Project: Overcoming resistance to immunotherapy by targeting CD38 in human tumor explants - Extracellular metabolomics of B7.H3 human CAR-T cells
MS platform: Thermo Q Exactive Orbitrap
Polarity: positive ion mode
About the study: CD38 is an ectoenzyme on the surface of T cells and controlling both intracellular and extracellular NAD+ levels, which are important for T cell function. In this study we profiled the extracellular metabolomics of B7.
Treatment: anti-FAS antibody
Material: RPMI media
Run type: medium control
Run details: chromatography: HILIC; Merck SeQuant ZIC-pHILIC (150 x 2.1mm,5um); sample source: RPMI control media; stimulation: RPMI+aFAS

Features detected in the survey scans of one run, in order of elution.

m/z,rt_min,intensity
708.312,17.76,5.5e5
976.667,17.76,4.6e5
550.870,17.76,4.5e5
889.747,17.76,4.5e5
528.888,17.76,4.5e5
73.196,17.76,3.5e5
381.904,17.76,3.2e5
826.740,17.78,3.3e6
742.757,17.78,3.2e6
464.859,17.78,2.0e6
696.820,17.78,1.9e6
791.794,17.78,1.9e6
448.851,17.78,1.9e6
811.803,17.78,1.9e6
749.802,17.78,1.7e6
802.784,17.78,1.4e6
950.739,17.78,1.2e6
571.851,17.78,1.2e6
793.767,17.78,1.1e6
634.820,17.78,1.1e6
835.757,17.78,8.8e5
667.793,17.78,8.1e5
709.784,17.78,6.9e5
332.869,17.78,6.9e5
762.764,17.78,6.2e5
846.747,17.78,5.2e5
142.967,17.78,5.2e5
877.747,17.78,4.5e5
837.723,17.78,4.4e5
72.758,17.78,4.0e5
802.817,17.78,3.7e5
853.794,17.80,1.7e6
685.829,17.80,1.5e6
425.868,17.80,1.5e6
932.704,17.80,1.5e6
718.802,17.80,1.4e6
910.723,17.80,1.3e6
488.843,17.80,1.3e6
612.838,17.80,1.2e6
605.793,17.80,1.1e6
870.702,17.80,1.1e6
645.811,17.80,9.1e5
848.720,17.80,8.2e5
812.304,17.80,7.7e5
897.757,17.80,7.5e5
603.820,17.80,7.4e5
885.796,17.80,6.9e5
504.850,17.80,6.8e5
510.852,17.80,6.8e5
751.774,17.80,6.8e5
488.869,17.80,6.5e5
781.304,17.80,6.4e5
656.833,17.80,5.9e5
784.736,17.80,5.7e5
660.779,17.80,5.5e5
865.286,17.80,5.3e5
908.747,17.80,5.2e5
719.304,17.80,5.0e5
357.908,17.80,4.8e5
949.268,17.80,4.0e5
677.313,17.80,3.8e5
77.643,17.80,3.8e5
77.642,17.80,3.6e5
70.754,17.80,3.5e5
73.196,17.80,3.4e5
814.277,17.80,3.3e5
70.753,17.80,3.1e5
82.088,17.80,3.1e5
780.802,17.82,2.4e6
864.784,17.82,2.2e6
581.838,17.82,1.3e6
729.794,17.82,1.0e6
937.777,17.82,9.5e5
499.829,17.82,8.4e5
527.887,17.82,8.2e5
561.829,17.82,7.2e5
532.834,17.82,6.3e5
302.905,17.82,4.0e5
759.322,17.82,3.3e5
413.266,17.82,3.3e5
82.089,17.82,3.2e5
727.821,17.84,1.9e6
274.926,17.84,1.5e6
842.802,17.84,1.4e6
128.937,17.84,1.2e6
758.820,17.84,9.6e5
601.847,17.84,8.2e5
539.848,17.84,7.6e5
317.916,17.84,5.9e5
435.855,17.84,5.6e5
750.303,17.84,4.8e5
442.875,17.84,4.5e5
466.857,17.84,3.8e5
827.742,17.84,3.7e5
75.201,17.84,3.7e5
208.933,17.84,3.6e5
169.950,17.86,1.3e6
711.756,17.86,8.5e5
674.837,17.86,8.1e5
823.296,17.86,6.2e5
700.768,17.86,3.6e5
812.804,17.86,3.6e5
697.320,17.86,3.3e5
666.322,17.88,3.7e5
644.340,17.88,3.1e5
834.287,17.88,3.1e5
319.903,17.90,1.3e6
633.851,17.90,9.3e5
519.838,17.90,6.4e5
477.847,17.90,5.5e5
896.286,17.90,4.2e5
815.747,17.90,4.1e5
128.932,17.90,3.2e5
242.284,17.91,3.2e6
128.960,17.91,2.5e6
678.771,17.91,7.2e5
234.934,17.91,6.1e5
739.312,17.91,4.7e5
822.741,17.91,4.6e5
180.964,17.91,4.4e5
528.856,17.91,3.5e5
274.786,17.91,3.3e5
77.643,17.91,3.2e5
124.087,17.95,2.9e6
235.013,17.97,3.7e5
128.993,17.99,1.7e6
798.749,18.01,6.1e5
128.965,18.01,6.0e5
570.785,18.01,3.1e5
736.749,18.03,6.7e5
820.731,18.03,6.2e5
397.852,18.03,4.8e5
780.712,18.03,4.0e5
777.798,18.03,3.5e5
860.748,18.03,3.5e5
788.788,18.03,3.5e5
944.731,18.03,3.2e5
568.785,18.07,3.0e6
524.821,18.07,1.9e6
670.803,18.07,1.6e6
546.803,18.07,1.5e6
436.841,18.07,1.3e6
630.785,18.07,1.2e6
608.777,18.07,1.2e6
714.767,18.07,1.1e6
674.748,18.07,1.0e6
732.804,18.07,9.0e5
754.785,18.07,7.8e5
838.767,18.07,7.7e5
816.786,18.07,7.4e5
398.846,18.07,6.8e5
922.750,18.07,5.5e5
758.729,18.07,4.9e5
900.768,18.07,4.9e5
714.740,18.07,4.3e5
842.712,18.07,3.5e5
440.838,18.09,3.3e6
502.839,18.09,1.7e6
480.857,18.09,1.6e6
586.822,18.09,1.4e6
542.858,18.09,1.3e6
330.877,18.09,1.2e6
608.803,18.09,1.2e6
692.785,18.09,1.2e6
564.840,18.09,1.1e6
648.822,18.09,1.1e6
374.866,18.09,9.8e5
652.767,18.09,8.6e5
730.742,18.09,5.2e5
776.766,18.09,4.7e5
710.821,18.09,3.7e5
224.913,18.11,3.1e6
268.902,18.11,2.4e6
518.787,18.11,1.5e6
312.892,18.11,1.3e6
584.759,18.11,1.3e6
228.910,18.11,9.7e5
686.777,18.11,7.9e5
624.750,18.11,6.8e5
668.741,18.11,5.7e5
602.796,18.11,5.6e5
708.759,18.11,4.8e5
770.759,18.11,4.3e5
346.851,18.11,4.3e5
690.723,18.11,4.2e5
140.972,18.11,4.1e5
752.722,18.11,3.5e5
452.816,18.11,3.1e5
478.795,18.13,3.1e6
456.813,18.13,1.4e6
540.796,18.13,7.9e5
496.831,18.13,7.5e5
534.761,18.13,7.4e5
624.776,18.13,7.2e5
562.777,18.13,6.8e5
646.759,18.13,6.8e5
480.792,18.13,4.9e5
664.796,18.13,4.9e5
128.916,18.13,4.2e5
854.740,18.13,3.7e5
434.831,18.14,1.5e6
558.831,18.14,8.5e5
600.733,18.14,8.2e5
518.813,18.14,7.6e5
580.814,18.14,7.0e5
267.869,18.14,4.4e5
640.751,18.14,3.8e5
748.777,18.14,3.7e5
662.732,18.14,3.2e5
350.848,18.16,2.5e6
494.769,18.16,1.6e6
556.769,18.16,3.8e5
160.894,18.16,3.5e5
684.714,18.16,3.1e5
96.928,18.18,7.4e5
144.922,18.18,7.3e5
284.876,18.18,6.8e5
412.847,18.18,5.4e5
496.767,18.18,4.4e5
616.706,18.18,3.8e5
352.846,18.18,3.8e5
550.736,18.18,3.8e5
388.804,18.20,3.1e6
268.864,18.20,2.5e6
428.797,18.20,2.4e6
80.954,18.20,8.1e5
472.787,18.20,7.2e5
328.866,18.20,7.1e5
534.787,18.20,5.8e5
240.886,18.20,5.6e5
596.788,18.20,4.7e5
512.805,18.20,4.7e5
578.751,18.20,4.7e5
702.751,18.20,3.9e5
680.769,18.20,3.7e5
366.822,18.22,1.2e6
404.778,18.22,1.1e6
444.771,18.22,9.0e5
510.743,18.22,8.1e5
450.805,18.22,8.0e5
574.806,18.22,4.7e5
428.821,18.22,4.1e5
244.884,18.22,3.8e5
618.769,18.22,3.4e5
368.820,18.22,3.3e5
446.769,18.22,3.2e5
382.796,18.24,6.4e5
340.804,18.24,4.8e5
466.779,18.24,4.0e5
488.761,18.24,4.0e5
526.717,18.24,3.4e5
460.745,18.24,3.2e5
590.780,18.24,3.1e5
344.840,18.26,3.3e5
216.868,18.30,2.3e6
298.814,18.30,2.2e6
338.806,18.30,1.5e6
96.928,18.30,1.0e6
300.812,18.30,6.5e5
218.866,18.30,6.0e5
260.858,18.30,3.4e5
354.780,18.30,3.4e5
171.149,18.30,3.3e5
243.981,18.30,3.1e5
420.752,18.32,3.5e5
250.051,18.42,2.5e6
210.089,18.44,4.8e5
124.087,18.46,1.1e6
360.170,18.51,1.1e6
168.946,18.63,1.4e6
356.856,18.63,7.8e5
396.849,18.63,5.8e5
171.113,18.80,2.2e6
228.196,18.82,4.4e5
123.040,18.90,9.9e5
98.071,18.90,7.2e5
125.071,18.92,4.1e5
130.098,18.92,4.0e5
158.154,18.94,4.8e5
234.918,18.98,2.4e6
274.910,18.98,1.9e6
162.076,18.98,1.1e6
340.882,18.98,9.6e5
146.165,18.98,6.4e5
380.875,18.98,5.6e5
202.180,18.98,4.5e5
130.050,18.98,4.5e5
147.076,18.98,3.8e5
194.115,18.98,3.5e5
446.847,18.98,3.3e5
158.093,18.98,3.1e5
109.101,19.08,3.3e5
144.982,19.16,3.2e5
343.646,19.22,6.9e5
343.145,19.28,2.5e6
171.113,19.42,2.5e6
222.109,19.54,1.7e6
128.071,19.58,2.4e6
130.159,19.58,2.2e6
202.217,19.58,1.1e6
337.172,19.66,3.9e5
172.133,19.68,2.2e6
152.047,19.74,5.7e5
296.926,19.80,4.3e5
168.138,19.84,4.4e5
171.113,19.86,2.6e6
213.099,19.86,1.0e6
119.040,19.86,5.5e5
222.128,19.88,7.0e5
197.017,19.88,5.2e5
297.960,19.88,3.1e5
164.067,19.92,4.9e5
104.071,19.94,1.1e6
74.097,19.94,5.6e5
132.066,19.94,4.9e5
198.001,19.96,4.0e5
133.105,19.96,3.1e5
